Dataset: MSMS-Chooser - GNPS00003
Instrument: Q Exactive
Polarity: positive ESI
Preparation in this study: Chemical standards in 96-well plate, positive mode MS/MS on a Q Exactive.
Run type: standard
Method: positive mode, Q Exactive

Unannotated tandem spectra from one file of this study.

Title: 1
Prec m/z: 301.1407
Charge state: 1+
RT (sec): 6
Product m/z	rel. int.
86.0972	126
97.0655	75
101.0237	70
102.0919	115
165.9979	61
193.1390	92
202.1081	118
207.1989	74
216.1233	107
218.2331	70
222.9406	69
240.2326	65
301.1412	999

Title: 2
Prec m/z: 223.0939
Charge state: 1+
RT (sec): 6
Product m/z	rel. int.
63.8907	28
69.0705	38
81.0707	38
87.0402	34
107.0861	42
149.0872	36
205.1223	39
223.0943	999

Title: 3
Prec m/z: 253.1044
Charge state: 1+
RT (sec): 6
Product m/z	rel. int.
57.0707	119
84.9604	119
109.1016	106
123.0422	204
141.0547	77
151.9394	72
157.0178	78
181.2133	78
185.0579	77
193.0837	128
195.1001	169
224.9395	124
235.0947	68
253.1047	999

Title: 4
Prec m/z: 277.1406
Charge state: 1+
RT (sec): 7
Product m/z	rel. int.
58.0487	36
64.9783	39
72.0703	40
79.9153	40
94.9897	45
121.0856	49
124.9627	46
152.9916	48
209.9347	58
235.1693	100
262.9283	117
277.1413	999

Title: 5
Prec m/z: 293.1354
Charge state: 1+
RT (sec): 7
Product m/z	rel. int.
56.0103	30
88.9867	34
106.9730	35
123.1172	36
181.8279	42
193.1383	41
233.1158	37
235.0939	105
275.1263	54
293.1361	999

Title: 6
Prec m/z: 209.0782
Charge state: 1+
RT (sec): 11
Product m/z	rel. int.
56.9655	27
57.9191	18
62.9054	21
84.9602	40
85.9723	30
121.0628	35
135.0809	26
151.0753	50
163.1123	32
167.1067	31
191.0676	52
209.0787	999

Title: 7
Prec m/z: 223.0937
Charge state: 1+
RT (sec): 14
Product m/z	rel. int.
84.0131	48
84.0816	47
84.9602	114
95.9080	42
98.8757	47
123.0810	70
125.0213	73
138.1104	61
146.9463	62
163.0739	85
165.0891	82
205.0837	80
223.0943	999

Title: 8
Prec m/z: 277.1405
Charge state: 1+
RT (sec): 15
Product m/z	rel. int.
58.0348	32
63.0387	33
84.9604	36
221.1165	55
235.1698	49
262.9289	153
266.9323	38
277.1414	999

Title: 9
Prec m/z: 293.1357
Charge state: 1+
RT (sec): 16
Product m/z	rel. int.
51.0406	33
58.9559	41
66.0398	40
69.0543	36
92.9135	43
111.0923	52
111.1003	45
113.1184	49
139.1035	51
144.9326	48
193.0213	51
218.1804	52
235.0945	100
282.8988	55
293.1360	999
